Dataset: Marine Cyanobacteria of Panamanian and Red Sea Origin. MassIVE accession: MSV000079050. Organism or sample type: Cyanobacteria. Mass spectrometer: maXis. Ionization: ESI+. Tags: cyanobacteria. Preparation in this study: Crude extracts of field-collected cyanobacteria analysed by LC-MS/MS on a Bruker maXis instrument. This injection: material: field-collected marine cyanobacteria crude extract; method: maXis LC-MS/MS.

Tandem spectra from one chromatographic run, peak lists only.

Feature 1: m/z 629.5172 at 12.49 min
m/z	intensity
163.153	79
307.117	81
314.220	96
609.565	83
615.520	117
626.467	145
626.507	236
627.297	122
627.470	345
629.510	999

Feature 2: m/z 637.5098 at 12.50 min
m/z	intensity
213.073	367
296.180	78
447.217	86
461.238	110
597.172	77
634.445	142
634.608	82
635.487	107
635.619	103
637.502	999

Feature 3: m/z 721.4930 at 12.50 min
m/z	intensity
221.080	241
265.070	199
267.086	344
285.100	145
535.273	329
661.474	137
717.523	141
717.579	183
719.476	875
721.483	999

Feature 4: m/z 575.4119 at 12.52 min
m/z	intensity
188.103	59
435.253	34
459.346	42
535.277	36
539.431	56
572.436	59
572.533	32
573.392	43
573.441	96
575.405	999

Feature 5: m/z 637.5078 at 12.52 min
m/z	intensity
213.077	480
214.077	112
370.181	100
447.217	143
603.560	95
634.440	112
634.630	156
635.455	237
635.622	93
637.499	999

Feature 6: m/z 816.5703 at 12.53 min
m/z	intensity
231.105	165
259.100	451
305.101	300
323.112	525
759.498	238
760.498	184
761.523	163
813.561	786
814.555	628
816.560	999

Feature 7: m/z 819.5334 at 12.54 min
m/z	intensity
259.098	122
277.108	125
283.116	141
287.090	72
305.101	238
323.112	285
759.502	170
816.561	272
817.560	262
819.521	999

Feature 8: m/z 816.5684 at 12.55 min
m/z	intensity
259.096	305
305.102	343
323.113	644
647.376	158
648.376	148
699.483	152
759.498	229
813.560	378
814.547	422
816.558	999

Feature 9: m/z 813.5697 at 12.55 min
m/z	intensity
259.098	175
277.113	169
323.110	159
453.247	244
753.542	200
754.542	195
756.542	213
759.505	134
811.605	272
813.558	999

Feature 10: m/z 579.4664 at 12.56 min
m/z	intensity
146.116	56
285.122	54
310.305	42
537.253	88
538.254	46
539.433	43
576.410	77
577.314	69
577.402	162
579.459	999

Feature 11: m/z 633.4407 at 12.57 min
m/z	intensity
363.154	93
521.307	255
522.308	107
630.507	189
630.582	118
631.387	111
631.433	266
631.486	279
631.598	104
633.431	999

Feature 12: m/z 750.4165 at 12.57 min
m/z	intensity
693.353	75
709.378	999
710.382	470
711.381	441
712.383	215
747.503	52
747.530	74
748.554	48

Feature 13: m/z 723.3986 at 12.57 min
m/z	intensity
221.078	125
249.077	151
465.327	119
535.267	999
536.273	308
720.481	138
720.541	152
720.671	110
721.485	488
721.557	341

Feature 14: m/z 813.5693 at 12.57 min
m/z	intensity
272.163	291
277.106	314
293.170	293
305.099	289
323.111	310
753.525	259
754.536	229
756.531	380
811.786	209
813.557	999

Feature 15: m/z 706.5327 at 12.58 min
m/z	intensity
280.150	125
370.148	182
482.279	205
594.405	301
702.510	148
703.514	206
704.505	144
704.534	156
704.552	195
706.523	999

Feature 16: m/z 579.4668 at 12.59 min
m/z	intensity
105.069	33
146.120	58
296.293	37
467.162	33
507.273	37
535.272	37
548.282	35
576.414	36
577.401	61
579.460	999

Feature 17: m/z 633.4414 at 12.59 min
m/z	intensity
409.180	64
465.241	75
521.299	207
522.315	95
523.320	82
524.331	71
630.450	77
630.494	54
631.482	343
633.435	999

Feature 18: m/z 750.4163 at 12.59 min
m/z	intensity
693.351	55
709.379	999
710.381	687
711.380	548
712.379	163
713.380	67
747.538	41

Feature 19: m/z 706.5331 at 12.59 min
m/z	intensity
324.150	140
352.138	145
370.153	122
436.272	150
482.276	205
594.399	152
703.508	335
703.570	217
704.548	143
706.525	999

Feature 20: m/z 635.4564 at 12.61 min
m/z	intensity
159.114	84
409.179	122
467.266	65
521.304	270
522.316	85
523.322	468
524.328	103
632.459	70
632.498	159
633.430	999

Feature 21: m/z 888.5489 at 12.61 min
m/z	intensity
517.253	139
534.263	262
535.268	999
536.273	340
549.244	124
609.267	205
610.268	172
869.518	204
885.524	196
886.525	169

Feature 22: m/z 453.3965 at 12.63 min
m/z	intensity
149.135	789
187.041	544
244.259	430
255.161	517
435.212	622
437.451	430
450.381	701
451.213	561
451.248	526
451.379	999

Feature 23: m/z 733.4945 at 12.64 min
m/z	intensity
207.102	70
235.097	56
279.086	208
297.096	72
561.339	90
617.400	44
621.360	95
673.465	167
730.523	56
733.484	999

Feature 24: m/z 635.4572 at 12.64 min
m/z	intensity
411.198	57
449.256	49
521.303	64
522.307	88
523.321	67
524.327	75
632.494	64
633.433	324
633.572	60
635.449	999

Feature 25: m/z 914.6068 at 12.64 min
m/z	intensity
354.167	123
418.188	172
535.267	154
854.573	169
855.585	164
911.533	266
911.606	142
911.646	111
912.529	266
914.596	999

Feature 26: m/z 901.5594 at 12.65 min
m/z	intensity
535.265	307
538.252	270
545.215	409
565.241	289
605.239	333
623.250	823
624.255	407
897.611	405
899.617	281
901.548	999

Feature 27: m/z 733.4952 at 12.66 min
m/z	intensity
279.087	208
297.098	52
561.341	112
562.341	69
621.364	99
673.465	155
674.464	54
730.525	95
731.523	52
733.487	999

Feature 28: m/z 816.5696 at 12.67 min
m/z	intensity
259.097	131
277.109	106
287.096	113
305.100	259
323.111	244
324.106	138
758.546	117
813.571	103
814.545	298
816.560	999

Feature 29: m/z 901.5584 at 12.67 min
m/z	intensity
536.242	187
538.259	256
563.228	228
565.244	346
605.237	224
623.247	286
625.260	332
897.614	164
898.611	184
901.549	999

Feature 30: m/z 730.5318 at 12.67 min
m/z	intensity
207.103	307
261.073	235
279.086	999
297.096	317
449.213	267
561.342	526
618.398	224
673.461	546
674.467	292
730.523	795

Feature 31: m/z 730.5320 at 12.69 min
m/z	intensity
207.103	348
233.078	462
261.076	314
279.086	999
297.094	314
561.336	413
618.388	247
673.463	870
674.471	314
730.525	864

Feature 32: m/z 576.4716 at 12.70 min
m/z	intensity
105.001	115
273.189	92
291.197	145
531.235	77
531.406	999
532.410	344
535.278	77
573.305	83
573.417	115
573.528	79

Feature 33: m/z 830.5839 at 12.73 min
m/z	intensity
295.117	119
334.164	242
374.159	174
656.411	158
768.538	149
769.544	123
770.559	114
771.553	137
828.556	831
830.573	999

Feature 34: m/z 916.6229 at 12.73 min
m/z	intensity
321.126	108
378.189	99
418.183	123
535.270	114
742.449	98
854.574	78
856.585	104
913.616	129
914.595	646
916.611	999

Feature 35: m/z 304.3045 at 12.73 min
m/z	intensity
91.052	441
212.240	999
213.244	258
274.246	347
302.161	276

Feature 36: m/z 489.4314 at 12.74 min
m/z	intensity
128.050	901
131.921	617
136.948	568
222.152	656
223.148	539
250.252	549
359.091	578
445.121	656
486.390	970
487.383	999

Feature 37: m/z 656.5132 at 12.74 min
m/z	intensity
122.095	666
123.102	589
163.115	596
443.356	576
652.661	707
653.487	992
653.658	610
654.506	999
654.574	576
654.686	714

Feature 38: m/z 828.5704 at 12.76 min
m/z	intensity
288.160	104
295.116	124
328.153	91
334.166	218
374.161	164
656.412	80
768.541	176
769.539	144
770.553	114
828.561	999

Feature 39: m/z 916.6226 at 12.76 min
m/z	intensity
314.175	139
321.136	133
360.181	109
378.190	99
418.184	128
535.277	177
856.592	102
913.548	127
914.598	471
916.611	999

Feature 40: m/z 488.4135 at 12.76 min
m/z	intensity
150.102	81
176.105	57
204.136	81
222.150	197
345.213	64
445.345	59
471.335	93
485.349	93
486.389	454
488.409	999

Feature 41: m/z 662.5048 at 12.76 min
m/z	intensity
139.086	94
337.166	113
420.308	162
438.247	170
550.368	212
645.537	111
659.465	141
660.488	97
660.645	93
662.498	999

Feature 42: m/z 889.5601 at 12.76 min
m/z	intensity
534.265	349
535.272	999
536.273	399
607.249	241
609.270	328
885.548	240
886.555	321
887.555	429
887.655	624
889.548	781

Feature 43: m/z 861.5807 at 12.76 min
m/z	intensity
146.115	178
448.197	164
535.272	126
689.421	217
690.429	176
801.543	151
858.610	157
859.520	147
859.626	147
861.572	999

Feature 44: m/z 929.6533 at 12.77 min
m/z	intensity
322.187	104
367.193	98
451.254	98
563.378	108
651.321	128
847.638	103
869.623	229
870.625	116
927.612	114
929.642	999

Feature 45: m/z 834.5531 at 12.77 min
m/z	intensity
259.099	166
277.108	252
295.116	507
296.124	151
770.557	118
774.530	110
830.577	574
831.579	999
832.575	287
834.542	585

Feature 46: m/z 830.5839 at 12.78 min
m/z	intensity
277.107	64
295.119	140
334.167	143
658.425	71
768.540	95
769.544	68
770.553	123
771.552	87
828.562	800
830.576	999

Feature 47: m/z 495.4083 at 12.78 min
m/z	intensity
214.133	34
250.254	35
271.143	30
457.365	33
461.414	40
475.463	27
492.428	41
493.334	36
493.459	49
495.404	999

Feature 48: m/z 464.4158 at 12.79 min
m/z	intensity
113.023	260
128.069	418
144.067	871
155.069	673
170.113	214
186.113	999
347.223	306
448.455	209
449.370	229
461.285	290

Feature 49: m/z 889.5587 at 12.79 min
m/z	intensity
535.272	992
536.274	288
607.252	225
608.263	307
609.266	256
885.550	257
886.554	441
887.558	520
887.659	593
889.552	999

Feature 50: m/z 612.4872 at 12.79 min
m/z	intensity
85.927	71
146.114	169
264.266	99
529.409	61
592.507	71
608.451	76
609.493	100
610.484	92
610.619	72
612.480	999

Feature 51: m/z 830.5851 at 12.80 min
m/z	intensity
277.109	142
288.158	62
295.117	143
334.166	109
658.425	71
768.542	101
770.554	132
771.556	78
828.561	524
830.576	999

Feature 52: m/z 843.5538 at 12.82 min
m/z	intensity
217.106	374
277.155	254
503.244	461
504.241	442
549.242	265
565.244	756
566.244	592
567.258	299
783.584	595
843.542	999

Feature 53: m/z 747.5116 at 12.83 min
m/z	intensity
251.092	553
269.103	137
575.357	106
687.481	106
709.382	522
710.385	289
711.379	148
744.538	235
745.543	223
747.503	999

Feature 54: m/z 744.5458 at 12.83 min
m/z	intensity
205.087	204
251.092	863
269.102	148
575.357	173
630.395	160
632.416	129
687.480	151
742.526	999
742.725	118
744.539	771

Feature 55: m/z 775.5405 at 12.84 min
m/z	intensity
213.109	97
337.198	85
612.179	165
663.406	193
771.758	92
772.758	121
773.596	106
773.730	99
773.782	87
775.529	999

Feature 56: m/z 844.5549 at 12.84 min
m/z	intensity
323.153	224
503.241	999
549.252	277
565.244	636
566.250	517
784.590	274
785.594	202
841.694	233
842.690	219
844.548	623

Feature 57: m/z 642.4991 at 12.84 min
m/z	intensity
163.073	485
181.050	508
213.076	335
253.071	423
309.134	884
327.147	338
423.204	470
440.270	323
495.334	311
535.323	999

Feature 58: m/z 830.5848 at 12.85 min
m/z	intensity
295.116	62
306.171	61
316.152	63
334.164	150
352.178	72
658.428	85
770.550	159
771.558	61
828.561	214
830.575	999

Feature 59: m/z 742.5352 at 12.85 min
m/z	intensity
205.086	257
233.080	178
251.092	999
269.103	213
463.228	124
575.353	192
630.396	124
635.372	182
684.511	94
687.480	234

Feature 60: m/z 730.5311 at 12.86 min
m/z	intensity
266.132	459
294.136	848
365.188	335
391.278	697
417.289	352
477.317	999
478.324	325
727.527	339
728.510	681
728.697	523

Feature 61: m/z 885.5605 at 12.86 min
m/z	intensity
517.261	398
534.261	310
535.270	960
536.271	539
591.262	331
607.254	378
609.271	332
869.523	290
870.523	314
885.549	999

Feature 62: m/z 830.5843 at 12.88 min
m/z	intensity
277.107	124
288.158	64
295.118	129
316.152	60
334.165	197
658.426	62
710.533	64
770.550	143
828.561	285
830.574	999

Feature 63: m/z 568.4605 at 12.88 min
m/z	intensity
181.082	71
213.079	78
317.205	105
333.199	71
411.320	71
471.344	65
565.389	63
566.307	62
566.559	70
568.453	999

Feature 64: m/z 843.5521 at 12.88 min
m/z	intensity
122.097	156
503.242	679
504.248	211
521.254	203
565.241	622
566.246	330
567.259	138
731.482	167
841.673	146
843.540	999

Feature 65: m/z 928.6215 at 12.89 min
m/z	intensity
308.166	75
326.175	148
344.184	254
354.167	76
372.181	203
390.188	199
391.194	82
868.591	139
869.598	86
928.613	999

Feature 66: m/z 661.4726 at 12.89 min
m/z	intensity
269.099	567
308.154	830
375.221	479
437.218	835
477.321	602
549.346	426
595.989	514
646.653	543
658.509	800
659.500	999

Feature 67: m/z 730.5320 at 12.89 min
m/z	intensity
165.087	114
207.132	117
233.079	111
250.143	301
269.105	107
293.169	529
349.240	125
727.534	349
728.533	161
730.522	999

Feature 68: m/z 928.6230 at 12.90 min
m/z	intensity
326.177	72
344.186	81
354.168	59
372.180	155
373.185	43
390.191	125
868.587	143
869.601	47
870.617	63
928.609	999

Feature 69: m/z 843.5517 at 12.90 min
m/z	intensity
122.096	192
503.245	749
504.243	328
521.258	168
523.262	109
565.244	999
566.246	284
840.625	165
841.674	122
843.546	584

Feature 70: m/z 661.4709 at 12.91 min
m/z	intensity
233.078	139
269.104	331
293.177	147
477.311	158
549.256	124
549.335	139
646.641	131
658.498	183
659.471	247
661.466	999

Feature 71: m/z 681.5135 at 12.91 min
m/z	intensity
209.189	999
210.193	151
325.235	287
326.242	148
354.164	122
622.464	131
678.464	163
678.531	217
679.528	115
681.511	190

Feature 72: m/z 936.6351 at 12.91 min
m/z	intensity
180.096	402
217.104	593
597.274	444
656.230	372
656.279	470
657.291	999
658.302	512
932.601	398
933.589	644
934.606	559

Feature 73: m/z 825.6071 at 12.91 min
m/z	intensity
269.095	482
314.139	502
317.220	611
332.146	479
334.164	772
389.216	349
477.321	999
486.353	673
487.364	344
770.552	523

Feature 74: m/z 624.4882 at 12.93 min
m/z	intensity
111.079	63
165.056	94
211.060	87
284.299	74
495.409	75
537.200	81
621.536	68
622.443	63
622.522	65
624.480	999

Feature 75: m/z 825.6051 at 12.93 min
m/z	intensity
288.161	194
317.221	183
334.163	164
477.315	242
486.350	239
768.543	182
770.555	193
823.533	178
823.559	224
825.593	999

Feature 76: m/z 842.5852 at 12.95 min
m/z	intensity
300.159	72
318.170	131
346.166	205
503.242	229
504.245	81
565.243	206
566.247	89
782.551	136
783.559	78
842.576	999

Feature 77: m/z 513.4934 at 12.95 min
m/z	intensity
236.232	310
264.269	470
427.429	808
446.438	376
459.454	534
477.465	999
478.470	348
488.218	514
492.478	313
495.477	341

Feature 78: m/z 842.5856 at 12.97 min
m/z	intensity
300.159	89
318.172	148
346.166	379
347.167	77
503.243	103
565.245	131
670.427	77
782.553	166
783.559	84
842.577	999

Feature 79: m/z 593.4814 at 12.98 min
m/z	intensity
146.118	45
169.048	42
310.317	122
312.327	39
333.196	55
450.302	53
535.481	84
576.534	43
591.476	59
593.475	999

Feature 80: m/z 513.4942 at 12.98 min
m/z	intensity
236.241	472
264.270	999
265.273	433
427.431	778
459.460	392
477.468	849
478.466	425
488.221	957
492.476	760
493.479	771

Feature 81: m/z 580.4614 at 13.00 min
m/z	intensity
146.116	29
225.079	34
295.186	34
439.692	25
451.359	30
469.354	46
577.447	77
578.307	39
578.447	91
580.455	999

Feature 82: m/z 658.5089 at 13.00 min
m/z	intensity
179.071	306
207.064	395
225.077	944
377.195	431
437.215	389
489.320	395
549.340	999
601.445	311
656.485	335
658.502	573

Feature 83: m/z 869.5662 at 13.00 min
m/z	intensity
146.117	450
147.124	128
591.263	999
592.264	464
593.270	156
594.276	112
866.645	155
867.559	193
867.606	102
869.559	996

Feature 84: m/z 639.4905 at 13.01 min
m/z	intensity
151.075	218
179.070	382
197.081	203
207.065	320
225.076	999
226.081	158
243.088	144
355.214	205
467.336	321
637.652	142

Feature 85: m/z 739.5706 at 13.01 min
m/z	intensity
205.084	329
251.094	419
308.151	378
550.399	298
572.384	388
575.430	999
684.508	396
736.766	883
737.774	360
739.561	906

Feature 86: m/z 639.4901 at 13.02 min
m/z	intensity
179.070	221
207.064	221
225.075	999
226.076	117
243.086	312
264.125	153
355.210	264
467.338	248
468.336	114
639.498	142

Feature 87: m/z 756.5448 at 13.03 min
m/z	intensity
118.123	106
274.142	106
299.059	94
302.138	111
320.147	391
584.390	115
696.519	111
753.547	166
754.556	118
756.538	999

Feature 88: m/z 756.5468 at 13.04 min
m/z	intensity
122.097	89
256.135	86
274.145	130
302.140	129
320.151	489
584.395	171
644.413	100
696.519	178
697.521	105
756.539	999

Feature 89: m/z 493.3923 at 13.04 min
m/z	intensity
223.134	22
236.230	24
264.271	41
269.135	40
282.270	23
381.259	77
491.436	93
493.388	999

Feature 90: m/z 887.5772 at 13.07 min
m/z	intensity
531.236	193
547.235	174
548.239	176
591.261	610
592.264	374
607.256	292
608.260	308
609.267	459
885.559	416
887.565	999

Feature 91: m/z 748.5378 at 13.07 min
m/z	intensity
251.091	320
256.133	214
320.149	268
450.287	158
688.510	307
689.513	177
709.372	137
744.745	145
745.550	168
748.530	999

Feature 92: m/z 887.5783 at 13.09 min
m/z	intensity
547.230	176
549.247	161
559.229	212
591.257	999
592.260	301
607.253	151
608.255	243
609.268	370
610.272	172
885.546	147

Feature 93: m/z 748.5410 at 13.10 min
m/z	intensity
251.093	533
274.141	421
302.138	529
320.149	999
562.407	428
576.382	498
688.501	661
709.381	369
745.525	477
746.556	473

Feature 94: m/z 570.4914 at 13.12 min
m/z	intensity
98.077	53
147.092	58
207.098	74
279.189	98
401.260	56
411.318	66
568.251	61
568.443	87
568.503	54
570.484	999

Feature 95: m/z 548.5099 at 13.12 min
m/z	intensity
109.099	150
159.114	155
256.264	157
257.225	264
260.236	150
274.253	254
275.236	340
512.480	264
530.491	999
531.492	774

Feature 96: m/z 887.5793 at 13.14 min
m/z	intensity
531.240	222
549.249	246
559.234	172
591.261	999
592.264	375
593.266	92
608.265	139
609.270	417
610.275	164
887.568	573

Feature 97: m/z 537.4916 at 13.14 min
m/z	intensity
109.101	251
262.250	574
300.062	302
301.059	285
500.440	255
505.462	315
518.483	251
519.483	361
534.499	442
535.464	999

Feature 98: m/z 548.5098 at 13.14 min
m/z	intensity
145.102	222
256.261	156
257.227	321
260.236	176
274.255	331
275.237	457
292.259	159
512.489	225
530.489	999
531.494	368

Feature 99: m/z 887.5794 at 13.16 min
m/z	intensity
531.241	259
549.251	217
559.235	167
591.263	999
592.265	326
593.266	105
608.264	177
609.272	478
610.276	186
887.572	509

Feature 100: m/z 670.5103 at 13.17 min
m/z	intensity
139.088	72
446.251	170
447.249	81
558.375	202
559.380	92
629.375	91
630.384	125
668.519	86
668.661	79
670.503	999
